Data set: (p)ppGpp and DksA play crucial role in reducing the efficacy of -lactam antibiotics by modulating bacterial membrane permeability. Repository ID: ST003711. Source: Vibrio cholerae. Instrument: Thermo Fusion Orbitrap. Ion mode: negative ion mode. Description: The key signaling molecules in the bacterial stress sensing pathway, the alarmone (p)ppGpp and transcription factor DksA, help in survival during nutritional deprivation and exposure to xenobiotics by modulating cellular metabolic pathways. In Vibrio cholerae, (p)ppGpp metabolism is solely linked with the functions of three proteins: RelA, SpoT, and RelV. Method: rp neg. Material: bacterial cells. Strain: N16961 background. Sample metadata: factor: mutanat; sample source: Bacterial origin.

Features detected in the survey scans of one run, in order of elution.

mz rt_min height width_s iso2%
177.9570 6.54 1.5e4 186 -
416.8467 6.54 3.5e3 14 -
174.8289 6.57 5.1e3 21 -
197.8079 6.57 4.6e3 28 -
133.0141 6.57 3.9e3 62 -
169.0506 6.57 3.8e3 14 -
617.2256 6.57 3.3e3 67 -
352.9879 6.57 3.2e3 25 -
127.0763 6.57 3.1e3 27 -
398.8867 6.57 3.1e3 25 -
523.0851 6.60 3.7e4 5 -
358.1986 6.60 1.7e4 9 -
153.0192 6.60 1.2e4 12 -
164.9474 6.60 4.5e3 19 -
200.9981 6.60 4.1e3 16 -
222.9494 6.60 3.4e3 35 -
332.1618 6.63 1.6e4 9 -
192.9589 6.63 6.2e3 126 -
385.8737 6.63 4.4e3 21 -
115.0147 6.63 3.9e3 39 -
453.0820 6.66 1.2e4 9 -
163.0400 6.66 1.1e4 21 -
311.0411 6.66 1.0e4 9 -
225.9267 6.66 7.3e3 191 -
174.8288 6.66 5.9e3 11 -
199.0976 6.66 5.5e3 120 -
204.9246 6.66 4.5e3 108 -
233.8612 6.66 4.1e3 16 -
367.9185 6.66 3.5e3 14 -
179.0560 6.66 3.4e3 12 -
160.8437 6.66 3.3e3 14 -
330.2037 6.69 1.7e4 7 -
524.8492 6.69 4.7e3 21 -
199.8869 6.69 4.6e3 62 -
485.8871 6.69 4.2e3 28 -
163.9412 6.69 4.0e3 25 -
184.9503 6.69 4.0e3 124 -
107.9936 6.69 3.9e3 21 -
330.9209 6.69 3.8e3 32 -
119.9074 6.72 4.8e3 35 -
73.0293 6.72 4.1e3 39 -
159.0662 6.75 2.6e4 19 -
311.1591 6.75 2.3e4 7 -
91.0141 6.75 1.6e4 9 -
362.1723 6.75 7.6e3 7 -
286.1775 6.75 7.4e3 7 -
141.8680 6.75 4.4e3 48 -
438.8740 6.75 4.0e3 35 -
457.8798 6.75 3.5e3 14 -
667.8587 6.75 3.4e3 28 -
101.9407 6.75 3.2e3 21 -
128.9594 6.78 2.9e4 298 -
141.0556 6.78 2.4e4 28 -
230.9559 6.78 2.4e4 183 -
90.9934 6.78 1.1e4 9 -
249.9050 6.78 5.9e3 30 -
177.0404 6.78 3.9e3 32 -
289.9344 6.78 3.7e3 27 -
390.2038 6.81 1.8e4 5 -
91.0141 6.81 1.5e4 44 -
460.8559 6.81 6.0e3 48 -
452.8499 6.81 5.5e3 46 -
248.8872 6.81 5.5e3 190 -
181.9765 6.81 4.9e3 99 -
205.9358 6.81 3.2e3 48 -
387.8764 6.81 2.9e3 14 -
149.0242 6.84 4.9e3 35 -
223.8396 6.84 4.1e3 43 -
136.8629 6.87 6.4e3 16 -
718.8559 6.87 3.5e3 41 -
274.0157 6.87 2.8e3 14 -
90.9956 6.90 1.2e4 14 -
526.2888 6.90 8.6e3 7 -
174.8283 6.90 4.4e3 16 -
416.8470 6.90 4.3e3 25 -
130.9440 6.93 3.5e4 11 -
344.1829 6.93 2.7e4 7 -
91.0121 6.93 9.9e3 21 -
317.9515 6.93 4.9e3 73 -
143.1076 6.93 4.1e3 30 -
307.8961 6.93 4.0e3 12 -
193.0093 6.93 3.2e3 18 -
217.9525 6.93 2.8e3 23 -
357.2146 6.96 2.1e4 5 -
213.0769 6.96 4.7e3 14 -
146.9828 6.96 4.3e3 25 -
232.9351 6.96 3.9e3 76 -
507.8758 6.96 3.7e3 34 -
553.8745 6.96 3.2e3 9 -
381.8681 6.96 3.2e3 21 -
150.9986 6.96 2.9e3 16 -
622.8785 6.99 3.8e3 30 -
363.1200 7.02 2.9e4 7 -
243.1715 7.02 1.4e4 7 -
114.9896 7.02 6.3e3 9 -
147.9700 7.02 4.2e3 25 -
104.9537 7.05 3.1e4 161 -
136.8630 7.05 6.1e3 51 -
151.0399 7.05 4.2e3 27 -
432.8654 7.05 4.1e3 46 -
475.8375 7.05 4.0e3 48 -
201.8893 7.05 3.7e3 21 -
88.0120 7.05 3.4e3 32 -
352.9879 7.05 3.3e3 32 -
281.8539 7.05 3.3e3 14 -
492.8989 7.05 2.7e3 19 -
165.0192 7.08 1.8e4 19 -
154.0144 7.08 1.6e4 32 -
126.9791 7.08 4.8e3 30 -
237.9304 7.08 4.4e3 18 -
150.9468 7.08 3.6e3 25 -
152.9968 7.08 3.6e3 16 -
476.8747 7.08 3.4e3 21 -
271.9296 7.08 3.0e3 12 -
185.1183 7.08 3.0e3 11 -
168.9893 7.11 2.7e4 82 -
90.9932 7.11 1.6e4 35 -
112.9990 7.11 1.4e4 126 -
90.9952 7.11 1.0e4 57 -
135.0311 7.11 6.2e3 82 -
469.8404 7.11 3.5e3 9 -
330.2037 7.14 2.4e4 12 -
212.9792 7.14 1.3e4 62 -
302.8992 7.14 6.0e3 151 -
521.8550 7.14 5.4e3 58 -
230.9000 7.14 4.7e3 35 -
113.0003 7.14 3.1e3 27 -
130.9790 7.14 2.9e3 14 -
91.0114 7.16 1.3e4 37 -
174.8285 7.16 4.9e3 30 -
90.7737 7.16 3.6e3 11 -
452.8500 7.16 3.3e3 14 -
207.0121 7.19 2.3e4 11 -
180.8996 7.19 1.9e4 326 -
280.9384 7.19 8.1e3 71 -
155.0712 7.19 5.7e3 144 -
119.9074 7.19 4.1e3 39 -
222.9497 7.19 3.2e3 12 -
127.8700 7.19 2.9e3 9 -
130.9440 7.22 3.8e4 16 -
380.1805 7.22 1.2e4 7 -
330.8993 7.22 4.3e3 23 -
656.8858 7.22 3.8e3 23 -
227.9669 7.25 5.1e3 87 -
485.8872 7.25 5.1e3 55 -
215.0925 7.25 4.6e3 7 -
112.9706 7.25 3.4e3 18 -
111.0086 7.25 3.3e3 27 -
277.1559 7.28 1.0e4 9 -
185.8657 7.28 2.7e3 16 -
372.2143 7.31 3.3e4 7 -
170.8332 7.31 2.2e4 270 -
200.9196 7.31 5.0e3 37 -
381.8682 7.31 3.3e3 12 -
365.8886 7.31 3.2e3 11 -
378.1673 7.34 2.1e4 11 -
91.0146 7.34 1.1e4 9 -
167.0349 7.34 1.0e4 14 -
277.8769 7.34 4.2e3 48 -
149.0243 7.34 4.1e3 28 -
417.8998 7.34 4.0e3 66 -
191.8550 7.34 3.5e3 23 -
199.8869 7.34 3.1e3 9 -
218.9823 7.34 2.9e3 28 -
411.8813 7.37 1.2e4 216 -
884.5102 7.37 1.1e4 7 -
231.9436 7.37 1.1e4 220 -
187.0612 7.37 6.1e3 7 -
317.9515 7.37 4.6e3 27 -
432.8654 7.37 3.7e3 11 -
520.8381 7.37 3.2e3 12 -
76.9878 7.40 4.9e3 35 -
617.2227 7.40 3.8e3 21 -
156.9296 7.40 3.7e3 11 -
435.9063 7.40 3.0e3 19 -
160.8419 7.43 3.5e4 140 -
328.2244 7.43 2.6e4 9 -
172.8301 7.43 1.2e4 262 -
260.0046 7.43 6.4e3 57 -
367.9185 7.43 5.4e3 11 -
200.9980 7.43 5.4e3 46 -
176.9602 7.43 5.0e3 199 -
234.9837 7.43 4.2e3 25 -
226.9093 7.43 3.9e3 37 -
588.8247 7.43 3.4e3 21 -
712.8432 7.46 2.7e4 7 -
186.1135 7.46 1.5e4 7 -
268.0828 7.46 1.4e4 14 -
330.2036 7.46 6.6e3 11 -
429.2357 7.46 4.9e3 18 -
470.3352 7.46 4.5e3 9 -
243.8995 7.46 3.7e3 18 -
208.9843 7.46 2.8e3 12 -
203.8864 7.46 2.6e3 9 -
136.0402 7.49 4.9e3 14 -
127.0012 7.49 3.9e3 66 -
159.9818 7.49 3.3e3 16 -
91.0141 7.52 1.6e4 46 -
264.9346 7.52 7.3e3 216 -
388.8913 7.52 4.0e3 23 -
